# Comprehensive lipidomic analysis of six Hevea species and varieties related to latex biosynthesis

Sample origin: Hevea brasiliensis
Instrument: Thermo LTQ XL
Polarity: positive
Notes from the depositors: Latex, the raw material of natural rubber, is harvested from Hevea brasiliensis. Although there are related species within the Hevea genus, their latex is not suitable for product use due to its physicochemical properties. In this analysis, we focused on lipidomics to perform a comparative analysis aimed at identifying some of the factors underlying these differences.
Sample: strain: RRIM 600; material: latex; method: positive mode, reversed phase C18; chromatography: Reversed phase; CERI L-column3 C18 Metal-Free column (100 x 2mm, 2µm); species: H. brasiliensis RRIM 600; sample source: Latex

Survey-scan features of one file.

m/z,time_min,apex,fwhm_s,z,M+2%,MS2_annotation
355.1,0.99,7.5e3,18,-,-,
203.0,1.15,1.1e4,9,-,-,
365.1,1.20,7.7e4,12,1,-,
381.1,1.20,2.7e4,12,-,-,
599.4,1.30,3.7e4,14,1,-,
216.1,1.30,1.8e4,9,-,-,
713.4,1.33,3.9e4,14,1,8,
613.4,1.33,7.5e3,12,-,-,
882.6,1.43,1.4e4,14,1,-,
996.6,1.48,6.5e3,17,-,-,
415.0,1.57,6.6e3,62,-,-,
355.1,1.99,8.0e3,51,-,-,
355.1,2.14,6.6e3,3,-,-,
355.1,2.29,8.6e3,13,-,-,
355.1,2.70,8.2e3,169,-,-,
415.2,2.89,1.4e5,11,1,3,
281.1,2.89,7.0e4,14,1,-,C15H21O5+
437.2,2.90,1.0e4,10,-,-,
415.2,2.93,9.7e4,5,-,-,
282.1,2.93,9.2e3,3,-,-,
415.2,3.10,2.1e4,14,-,-,
437.2,3.23,1.2e4,12,-,-,
415.2,3.45,1.1e4,13,-,-,
437.2,3.50,1.3e4,41,1,-,
415.2,3.62,7.4e3,6,-,-,
415.2,3.81,6.7e3,3,-,-,
415.2,3.85,7.3e3,9,-,-,
355.1,5.91,7.2e3,8,-,-,
355.1,6.23,8.0e3,38,-,-,
503.1,6.59,7.0e3,40,-,-,
355.1,7.48,7.8e3,17,-,-,
503.1,7.60,7.2e3,6,-,-,
503.1,7.89,6.7e3,26,-,-,
503.1,8.39,6.7e3,13,-,-,
355.1,8.58,8.6e3,54,-,-,
595.2,8.63,7.4e3,158,-,-,
551.4,8.73,9.5e3,11,-,-,
529.4,8.74,5.1e4,12,1,6,
790.4,8.76,6.7e3,23,-,-,
355.1,8.92,9.5e3,8,-,-,
529.4,9.05,5.8e4,8,-,-,
551.4,9.16,6.1e4,12,1,5,
567.4,9.16,1.1e4,12,1,-,
511.4,9.16,9.7e3,13,1,-,
492.3,9.16,9.2e3,12,-,-,
790.4,9.16,8.1e3,36,-,-,
649.3,9.16,7.1e3,11,-,-,
529.4,9.21,5.5e5,12,1,5,
528.4,9.21,4.0e4,12,1,-,
355.1,9.50,8.5e3,55,-,-,
487.3,9.76,7.6e3,39,-,-,
440.4,9.84,1.4e4,10,-,-,
340.3,9.84,1.0e4,10,-,-,
1010.5,10.01,2.7e4,40,1,-,
1038.5,10.09,8.5e3,44,1,-,
263.1,10.29,2.9e4,16,1,-,
531.3,10.36,5.1e4,16,1,-,
532.3,10.36,1.8e4,16,-,-,
397.2,10.36,1.5e4,16,1,-,
503.1,10.51,7.5e3,41,-,-,
381.3,10.59,9.4e3,11,1,-,
1011.5,10.79,7.0e3,33,-,-,
1258.6,10.81,4.2e4,22,1,-,
355.1,10.99,9.3e3,21,-,-,
503.1,11.09,6.8e3,50,-,-,
1506.6,11.29,6.7e3,5,-,-,
1258.6,11.31,8.4e3,23,-,-,
282.3,11.33,1.1e4,7,1,-,
715.2,11.41,6.6e3,10,-,-,
1506.7,11.44,7.8e3,11,-,-,
381.3,11.51,2.0e4,11,1,-,
723.6,11.61,9.3e3,15,1,-,
355.1,11.72,1.0e4,33,-,-,
309.3,11.74,6.6e3,29,-,-,
368.4,11.81,8.1e3,10,-,-,
341.1,11.81,6.7e3,8,-,-,
468.4,11.84,1.6e4,11,1,-,
753.4,12.35,7.6e3,11,1,-,
355.1,12.48,9.9e3,23,-,-,
284.3,12.61,1.2e4,5,-,-,
355.1,12.61,1.0e4,86,-,-,
284.3,12.65,1.2e4,6,1,-,
341.1,12.72,6.9e3,13,-,-,
540.4,12.97,2.4e4,12,1,-,
340.3,12.97,1.4e4,12,-,-,
737.6,13.08,1.4e4,16,1,-,
693.5,13.21,6.7e3,16,-,-,
699.4,13.28,9.5e3,9,1,-,
413.3,13.41,1.2e4,12,-,-,
413.3,13.47,1.3e4,14,-,-,
209.1,13.51,8.0e3,22,-,-,
231.2,13.70,6.7e3,12,-,-,
739.5,13.76,9.2e3,9,1,-,
371.1,13.77,9.9e3,34,1,-,
223.1,13.80,7.3e3,66,-,-,
429.1,13.80,6.6e3,160,-,-,
697.2,13.91,1.0e4,359,-,-,
546.5,13.94,1.0e4,23,-,-,
716.2,13.98,9.2e3,332,-,-,
338.3,14.33,7.7e3,18,-,-,
1006.7,14.39,1.7e4,14,1,20,
1034.7,14.39,1.3e4,14,1,-,
640.5,14.45,1.0e4,14,-,-,
962.7,14.85,6.5e4,14,1,20,
934.6,14.85,6.2e4,14,1,19,
955.6,14.85,1.4e4,14,1,-,
939.6,14.85,6.9e3,19,-,-,
341.1,14.85,6.8e3,19,-,-,
355.1,14.92,1.0e4,132,-,-,
599.4,14.92,9.3e3,16,-,-,
568.5,14.97,2.0e4,14,1,-,
368.4,14.97,7.8e3,12,-,-,
765.6,15.25,9.6e3,15,1,-,
327.3,15.28,6.8e4,16,1,-,
493.3,15.34,2.1e4,16,1,-,
829.6,15.34,1.5e4,16,1,-,
219.2,15.34,7.8e3,14,-,-,
801.5,15.34,6.9e3,14,1,-,
653.4,15.69,4.0e4,13,1,-,
610.6,15.78,1.4e4,16,1,-,
679.5,15.85,2.9e4,14,1,-,
640.6,15.91,7.6e3,15,-,-,
371.1,16.02,1.0e4,121,1,-,
1226.8,16.06,1.2e4,20,1,-,
1254.8,16.06,9.3e3,13,1,-,
907.6,16.15,1.1e4,23,1,-,
1154.7,16.40,9.4e3,9,1,-,
736.5,16.40,8.1e3,17,-,-,
1138.8,16.51,1.3e4,13,1,26,
1166.8,16.54,1.3e4,12,1,-,
782.6,16.61,9.3e3,17,1,-,
355.3,16.73,6.0e4,19,1,-,
327.3,16.73,3.3e4,19,1,-,C19H35O4+
521.4,16.73,3.1e4,19,1,-,
599.5,16.87,4.3e4,29,1,9,
719.5,16.87,2.1e4,29,1,-,
714.5,16.87,1.3e4,36,1,-,
741.4,16.87,8.6e3,29,1,-,
742.5,16.87,7.8e3,21,-,-,
638.6,16.93,3.9e4,21,1,-,
497.4,17.07,2.0e4,17,1,-,
427.2,17.07,1.5e4,17,-,-,
609.3,17.07,1.5e4,17,1,-,
682.5,17.07,1.5e4,17,-,-,
668.6,17.07,1.1e4,17,1,-,
909.6,17.14,1.9e4,29,1,-,
921.6,17.14,8.7e3,17,-,-,
371.1,17.14,8.5e3,155,-,-,
1210.8,17.28,1.4e5,18,1,-,
1238.8,17.28,7.3e4,18,1,-,
1215.8,17.28,1.1e4,18,1,-,
1231.7,17.35,1.4e4,27,1,-,
784.6,17.54,2.4e4,15,1,-,
965.6,17.54,7.7e3,17,-,-,
575.5,17.59,1.9e4,23,1,-,
695.5,17.59,1.2e4,28,-,-,
690.5,17.59,8.6e3,19,-,-,
764.6,17.73,2.7e4,21,1,-,
724.6,17.73,2.0e4,21,1,-,
562.5,17.73,8.6e3,21,1,-,
601.5,17.80,6.9e4,25,1,10,
721.5,17.80,3.7e4,29,1,10,C39H71NaO8P+
716.5,17.80,3.0e4,29,1,-,C39H75NO8P+
743.5,17.80,1.8e4,25,1,-,
699.5,17.80,1.1e4,25,-,-,
586.4,17.94,3.5e4,16,1,-,
791.2,17.94,9.4e3,146,-,-,
355.3,18.07,3.5e4,21,-,-,
911.6,18.07,1.9e4,29,1,-,
549.4,18.07,1.1e4,18,-,-,
666.6,18.14,2.3e4,18,1,-,
383.3,18.14,1.4e4,16,-,-,
696.6,18.21,6.9e3,20,-,-,
923.6,18.28,7.3e3,24,-,-,
760.6,18.36,8.5e3,12,-,-,
1000.6,18.41,7.8e3,12,-,-,
1192.8,18.48,1.6e4,16,1,-,
1220.8,18.48,1.1e4,16,1,-,
1195.8,18.54,4.1e4,19,-,-,
697.5,18.54,7.7e3,28,1,-,
577.5,18.61,1.6e4,28,1,-,
1223.8,18.68,3.7e5,16,1,13,
1215.7,18.68,1.1e5,16,1,-,
1199.8,18.68,4.5e4,24,1,-,
786.6,18.68,2.3e4,24,1,-,PC 36:2; C44H84NO8P [M+H]+
967.6,18.68,1.8e4,20,1,-,
1209.8,18.68,1.1e4,12,-,-,
962.7,18.68,9.1e3,16,1,-,
1195.8,18.75,4.8e5,12,1,16,
603.5,18.88,7.1e4,32,1,9,
723.5,18.88,4.3e4,37,1,10,C39H73O8P [M+Na]+
718.5,18.88,3.4e4,32,1,10,
746.6,18.88,1.7e4,20,1,-,
745.5,18.88,1.5e4,41,1,-,
637.5,18.88,1.3e4,20,-,-,
701.5,18.95,8.8e3,33,1,-,
739.5,18.95,6.6e3,24,-,-,
913.7,19.08,1.2e4,29,1,-,
427.3,19.15,1.9e4,16,-,-,
645.5,19.15,8.4e3,16,-,-,
667.5,19.15,8.3e3,12,-,-,
371.1,19.15,8.0e3,41,-,-,
925.7,19.15,7.7e3,12,-,-,
341.1,19.15,6.6e3,41,-,-,
355.1,19.22,1.4e4,24,-,-,
415.0,19.22,6.5e3,41,-,-,
429.1,19.29,6.8e3,210,-,-,
663.4,19.57,4.6e4,13,1,-,
708.5,19.57,1.9e4,25,-,-,
788.6,19.64,2.7e4,15,-,-,PC 36:1; C44H86NO8P [M+H]+
613.5,19.64,1.9e4,33,1,-,
969.6,19.64,1.7e4,11,-,-,
639.5,19.70,9.5e4,20,1,-,
337.3,19.70,7.2e4,15,1,6,
551.3,19.70,5.2e4,24,-,-,
655.5,19.70,2.5e4,20,-,-,
617.5,19.70,1.9e4,20,1,-,
634.5,19.70,1.7e4,24,-,-,
662.6,19.70,1.2e4,24,-,-,
335.3,19.70,8.3e3,23,-,-,
663.5,19.77,5.7e6,11,1,11,
708.5,19.77,1.9e6,15,1,12,
607.4,19.77,3.8e5,15,1,10,
1342.9,19.77,3.2e5,15,1,-,
685.4,19.77,3.2e5,15,1,11,
680.5,19.77,2.3e5,15,1,11,
1371.0,19.77,1.6e5,15,1,-,
701.4,19.77,1.3e5,15,1,-,
1326.9,19.77,5.4e4,15,-,-,
605.5,19.77,4.8e4,12,-,-,
694.5,19.77,3.5e4,15,1,-,
599.5,19.77,2.5e4,24,1,-,
736.5,19.77,2.0e4,19,-,-,
1129.9,19.77,1.8e4,24,-,-,
736.5,19.77,1.4e4,15,-,-,
495.2,19.77,1.3e4,19,-,-,
1106.7,19.77,1.2e4,19,-,-,
663.2,19.77,1.1e4,19,-,-,
707.5,19.77,1.0e4,15,-,-,
663.2,19.77,8.5e3,15,-,-,
721.5,19.77,7.9e3,31,-,-,
355.3,19.77,6.8e3,31,-,-,
663.5,19.83,4.0e6,12,1,16,
725.5,19.83,3.2e4,24,1,-,
1258.6,19.83,9.5e3,228,-,-,
720.6,19.90,3.3e4,24,1,-,
747.5,19.90,1.3e4,24,-,-,
838.6,19.90,9.5e3,23,-,-,
663.5,19.96,8.5e5,24,-,-,
647.5,20.10,9.4e3,21,-,-,
429.1,20.24,1.6e4,17,1,-,
684.2,20.24,9.8e3,17,-,-,
415.1,20.24,7.2e3,21,-,-,
605.5,20.31,1.9e4,21,-,-,
710.6,20.31,1.1e4,12,-,-,
685.4,20.38,2.5e4,21,1,-,
666.5,20.38,1.3e4,16,-,-,
663.5,20.44,3.5e5,16,-,-,
313.3,20.51,5.7e4,20,1,-,
610.5,20.51,2.3e4,16,-,-,
638.6,20.51,1.7e4,24,-,-,
615.5,20.58,1.1e5,20,1,8,
575.5,20.58,4.7e4,20,1,-,
631.5,20.58,2.9e4,20,-,-,
641.5,20.65,1.7e5,21,1,10,
337.3,20.65,9.7e4,21,1,-,C21H37O3+
339.3,20.65,8.3e4,21,1,7,
636.6,20.65,4.8e4,21,1,-,
657.5,20.65,4.5e4,16,1,-,
664.6,20.65,3.9e4,16,1,-,
263.2,20.65,1.0e4,21,-,-,
601.5,20.71,6.1e4,25,1,-,
619.5,20.71,1.2e4,16,1,-,
598.6,20.71,7.1e3,21,-,-,
1010.4,20.78,9.4e3,191,1,-,
684.6,20.78,6.9e3,29,-,-,
866.7,21.06,2.7e4,16,1,12,
844.7,21.06,2.3e4,16,1,-,
682.6,21.06,1.7e4,16,-,-,
629.5,21.13,8.5e3,25,-,-,
928.8,21.20,1.3e4,16,-,-,
758.2,21.26,1.8e4,12,-,-,
503.1,21.26,1.6e4,16,1,-,
341.1,21.26,1.0e4,98,-,-,
299.1,21.26,6.6e3,160,-,-,
784.6,21.33,1.2e4,24,1,-,
756.6,21.33,1.1e4,20,1,-,
497.2,21.33,6.7e3,148,-,-,
617.5,21.47,7.2e4,16,1,-,
577.5,21.47,2.7e4,21,1,-,
313.3,21.47,2.5e4,16,-,-,
633.5,21.47,2.1e4,16,-,-,
612.6,21.47,1.3e4,16,-,-,
640.6,21.47,6.8e3,25,-,-,
339.3,21.54,9.1e4,21,1,-,C21H39O3+
656.6,21.61,1.1e4,16,-,-,
475.4,21.61,1.1e4,16,-,-,
419.4,21.61,1.0e4,21,-,-,
858.7,21.67,8.1e3,16,-,-,
643.5,21.74,2.0e5,25,1,11,
341.3,21.74,8.3e4,20,1,-,
603.5,21.74,8.2e4,25,1,-,
337.3,21.74,7.2e4,16,1,-,
659.5,21.74,5.6e4,29,1,11,
638.6,21.74,5.2e4,21,1,-,DG 36:2; C39H72O5 [M+NH4]+
666.6,21.74,4.0e4,25,1,-,
263.2,21.74,1.0e4,16,-,-,
926.8,22.08,9.0e3,29,-,-,
927.8,22.08,8.6e3,16,-,-,
808.2,22.08,8.4e3,94,-,-,
673.6,22.15,1.7e4,16,-,-,
778.7,22.15,1.7e4,16,1,-,
751.6,22.15,9.0e3,16,-,-,
832.2,22.22,2.3e4,16,1,-,
355.1,22.22,2.2e4,16,-,-,
859.6,22.22,2.1e4,16,-,-,
854.7,22.22,1.9e4,16,1,-,
415.1,22.22,8.3e3,16,-,-,
682.6,22.22,7.8e3,16,-,-,
872.7,22.22,7.5e3,16,-,-,
875.6,22.22,7.0e3,41,-,-,
902.7,22.36,2.6e4,16,1,16,
880.7,22.36,2.5e4,12,1,-,
925.8,22.36,8.3e3,12,-,-,
466.3,22.36,7.7e3,16,-,-,
889.7,22.42,2.1e4,16,1,-,
809.6,22.49,1.4e4,17,-,-,
912.7,22.49,1.2e4,16,-,-,
784.7,22.49,1.2e4,20,1,-,
812.7,22.49,1.1e4,29,1,-,
645.5,22.63,1.3e5,16,1,-,
605.5,22.63,6.4e4,21,1,8,
339.3,22.63,5.3e4,16,-,-,
661.5,22.63,4.8e4,16,1,-,
640.6,22.63,4.1e4,16,1,-,
668.6,22.63,3.2e4,16,1,-,
970.8,22.63,2.6e4,16,1,-,
942.8,22.63,2.3e4,16,-,-,
859.6,22.63,1.8e4,21,1,-,
854.7,22.63,1.6e4,21,-,-,
997.8,22.63,7.7e3,16,-,-,
706.6,22.70,2.5e4,16,1,-,
666.6,22.70,7.1e3,41,-,-,
686.6,22.70,6.7e3,25,-,-,
861.7,22.90,2.9e5,20,1,17,
884.7,22.90,1.9e5,20,1,17,
877.6,22.90,9.7e4,29,1,19,
397.4,22.90,7.7e4,12,1,-,
878.6,22.90,5.7e4,16,1,8,
856.7,22.97,2.6e5,20,1,18,
429.1,22.97,1.7e4,25,1,-,
906.3,23.04,3.8e4,16,1,-,
281.1,23.04,6.8e3,74,-,-,
904.7,23.11,4.0e4,16,1,-,
927.8,23.11,1.3e4,25,-,-,
1073.8,23.11,1.1e4,12,-,-,
882.7,23.18,3.6e4,20,1,-,
668.7,23.18,1.5e4,20,-,-,
1011.5,23.18,6.9e3,82,-,-,
647.3,23.25,4.7e4,30,-,-,
698.7,23.25,2.4e4,16,-,-,
835.6,23.31,1.5e4,35,-,-,
239.1,23.37,1.5e4,10,-,-,
647.5,23.43,1.5e7,10,1,11,
648.4,23.43,6.0e4,14,-,-,
648.4,23.43,4.1e4,14,-,-,
663.5,23.43,4.1e4,34,1,-,
648.4,23.43,3.8e4,10,-,-,
648.5,23.43,3.5e4,14,-,-,
648.6,23.43,3.5e4,18,-,-,
648.4,23.43,3.5e4,14,-,-,
648.3,23.43,3.4e4,14,-,-,
647.7,23.43,3.3e4,14,-,-,
648.5,23.43,3.2e4,14,-,-,
403.2,23.43,3.0e4,14,-,-,
647.2,23.43,2.8e4,14,1,-,
647.2,23.43,2.8e4,18,1,-,
591.4,23.43,2.7e4,18,-,-,
647.8,23.43,2.7e4,14,-,-,
647.7,23.43,2.6e4,18,-,-,
647.1,23.43,2.5e4,18,1,-,
647.8,23.43,2.3e4,14,-,-,
355.2,23.43,2.3e4,18,-,-,
648.2,23.43,2.3e4,14,-,-,
647.8,23.43,2.3e4,14,-,-,
647.8,23.43,2.2e4,14,-,-,
648.2,23.43,2.1e4,14,-,-,
1129.9,23.43,2.1e4,22,-,-,
647.8,23.43,2.1e4,14,-,-,
708.5,23.43,2.0e4,25,-,-,
441.3,23.43,2.0e4,10,-,-,
648.3,23.43,2.0e4,14,-,-,
648.1,23.43,1.9e4,14,-,-,
501.3,23.43,1.9e4,14,-,-,
647.2,23.43,1.7e4,18,-,-,
648.2,23.43,1.7e4,14,-,-,
647.1,23.43,1.7e4,18,-,-,
647.2,23.43,1.6e4,18,-,-,
648.1,23.43,1.6e4,14,-,-,
1106.7,23.43,1.5e4,18,-,-,
